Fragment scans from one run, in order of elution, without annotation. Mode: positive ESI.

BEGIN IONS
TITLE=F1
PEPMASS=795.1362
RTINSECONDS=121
478.8469 40
501.9085 70
504.9272 32
519.9249 67
529.9158 144
530.8967 64
547.9055 999
548.0897 110
548.9225 401
549.1548 31
END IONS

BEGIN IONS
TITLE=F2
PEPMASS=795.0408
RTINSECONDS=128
418.9906 49
478.9242 51
491.8182 41
494.8656 37
501.8443 116
512.8342 37
517.7878 31
528.9907 41
530.0090 104
530.9129 81
545.9281 35
546.9275 64
547.9309 999
548.0452 128
548.9459 229
568.0264 42
568.6074 65
569.9749 55
570.9357 37
571.1062 49
575.6118 39
577.8698 57
578.4906 56
594.2440 42
612.8558 38
632.7800 34
633.2230 42
633.5791 59
END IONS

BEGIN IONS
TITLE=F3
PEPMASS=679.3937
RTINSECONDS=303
267.8653 268
268.8033 173
293.8028 216
350.8908 999
351.9081 280
382.1765 53
399.1465 154
401.8967 263
477.7680 34
528.0797 65
542.0539 112
544.2115 179
548.0529 276
567.9600 834
571.9594 223
588.0541 100
603.1155 135
617.0876 83
617.8622 36
629.1478 242
634.0160 39
660.1154 147
661.1784 144
END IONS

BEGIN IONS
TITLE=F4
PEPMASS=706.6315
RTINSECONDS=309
318.7733 160
339.0025 73
366.2075 30
381.0530 53
398.1181 146
405.9907 46
418.8336 94
426.9600 122
433.8968 116
550.1466 81
560.3116 999
561.2418 165
561.5020 105
563.3052 52
598.8041 54
604.1489 85
626.1507 85
637.5364 131
661.1797 127
676.9591 178
689.1073 102
690.2256 270
END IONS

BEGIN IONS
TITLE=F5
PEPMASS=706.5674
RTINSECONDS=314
267.8343 480
300.8965 184
303.1138 143
334.8972 311
350.9282 238
381.1195 110
391.8615 90
399.1944 556
411.9192 302
416.9272 155
422.9869 62
424.6671 39
440.2740 337
449.8969 735
461.7970 70
527.9908 279
535.0217 242
550.1147 129
560.2488 352
561.3657 229
562.2089 275
562.9572 94
574.1501 999
643.1764 160
659.0220 430
687.1776 288
688.1786 217
689.2086 288
END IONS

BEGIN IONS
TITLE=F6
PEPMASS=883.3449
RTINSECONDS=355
284.9490 30
311.8041 38
314.9225 32
423.8631 36
434.9380 41
436.0476 33
436.9683 36
449.9397 59
450.9154 129
451.9655 72
452.9502 999
453.9921 161
466.8942 42
469.0575 51
470.0078 31
497.3324 34
514.9385 31
824.2698 38
837.2348 45
838.2570 32
840.1780 36
843.4103 36
847.0981 42
848.2336 48
854.1777 34
863.2457 67
864.2416 87
865.2855 145
865.6779 32
866.2994 60
866.7722 40
END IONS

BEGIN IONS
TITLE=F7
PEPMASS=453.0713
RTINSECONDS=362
204.8765 163
205.9283 35
227.0218 32
258.9913 36
269.0259 65
283.9281 75
285.0797 182
286.1160 48
300.8423 82
301.9533 999
302.9565 245
303.0351 42
311.0535 36
328.9904 30
334.0218 45
376.9643 440
377.9283 56
378.8965 42
380.0217 53
390.9499 115
392.8983 94
394.9466 72
407.0889 89
408.0221 44
417.0894 49
418.9594 32
432.8921 117
433.1237 46
433.8716 108
435.0098 508
END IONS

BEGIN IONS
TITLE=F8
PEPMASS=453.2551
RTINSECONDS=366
204.9532 34
258.9171 54
268.0560 55
268.8967 30
273.9279 32
285.0300 249
291.7719 33
299.8894 67
301.9569 632
302.8832 233
310.9995 40
336.8345 37
360.8655 41
371.9595 57
376.9555 528
378.0017 189
378.9991 61
379.9304 41
391.0795 44
395.0061 255
399.0812 34
410.0302 59
416.9784 284
418.0467 60
433.0440 33
434.9966 999
435.8861 165
436.1376 30
END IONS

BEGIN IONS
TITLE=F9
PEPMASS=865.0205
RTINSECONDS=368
292.9796 44
377.0121 31
391.0385 31
414.9234 30
418.9549 37
421.1230 54
431.0720 36
432.9706 217
433.9282 69
434.9287 326
436.0903 38
436.9716 167
439.0503 40
447.0109 64
448.9169 190
449.9973 88
450.9741 460
452.0191 40
452.9873 999
453.9965 169
455.0362 54
462.8978 33
464.9643 61
467.0104 42
481.1716 33
631.0374 32
768.3604 32
822.2797 32
828.1301 39
829.0273 43
845.3585 168
846.2068 165
847.3285 148
848.2774 59
END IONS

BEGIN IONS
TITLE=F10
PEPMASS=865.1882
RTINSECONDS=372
353.0140 131
377.8655 105
402.9572 87
416.9214 106
419.0361 236
432.9352 738
433.8915 128
434.9344 511
435.9700 225
437.0459 292
437.9681 139
438.9438 96
449.0210 320
450.9934 596
452.0111 178
453.0223 999
453.9641 106
456.9168 131
462.9266 136
465.0057 126
466.9803 110
482.8795 133
632.1221 93
689.2112 80
775.1541 147
815.7200 99
818.2441 112
830.0607 105
834.3242 203
835.3575 81
836.2041 84
838.0684 94
845.2846 372
846.1766 225
847.2290 210
848.3450 321
END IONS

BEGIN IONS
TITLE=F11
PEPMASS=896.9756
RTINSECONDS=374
433.0209 122
434.9638 243
436.9851 120
448.9971 145
450.9929 572
451.9977 111
453.0143 640
462.9204 146
465.0307 267
467.0077 515
469.0320 226
481.0139 131
482.9529 113
485.0612 358
486.6731 95
486.9661 412
500.0044 189
821.0169 98
834.2819 193
837.2064 127
851.2952 107
852.1069 104
859.0839 107
859.3085 170
860.2338 218
860.5386 144
861.3036 171
862.4149 126
865.1320 135
866.1466 106
876.7267 107
877.2515 999
878.1958 820
878.7003 138
879.2556 695
880.2343 439
END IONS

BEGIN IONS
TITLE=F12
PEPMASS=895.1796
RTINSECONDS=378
402.9754 86
434.9031 97
439.0673 133
448.9992 721
451.0142 435
451.9649 157
453.0058 223
453.9582 171
462.9689 345
464.9912 434
465.9047 106
466.9877 693
467.9826 236
480.9637 149
482.9370 250
559.1857 80
799.3658 88
815.2670 77
832.3601 110
833.3879 114
846.3456 77
849.1701 108
851.1896 84
857.2963 109
858.0495 97
859.2776 144
863.3240 100
864.1909 83
875.2587 649
876.2590 999
876.8736 134
877.2305 525
877.4635 164
877.9306 80
878.2050 216
878.5627 75
END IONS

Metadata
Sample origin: Fungi
Mass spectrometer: amaZon X
Preparation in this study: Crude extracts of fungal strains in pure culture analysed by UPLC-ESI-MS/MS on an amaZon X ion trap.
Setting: root endosphere isolate
Method: UPLC-ESI-MS/MS, amaZon X
Material: crude extract of pure fungal culture
Title: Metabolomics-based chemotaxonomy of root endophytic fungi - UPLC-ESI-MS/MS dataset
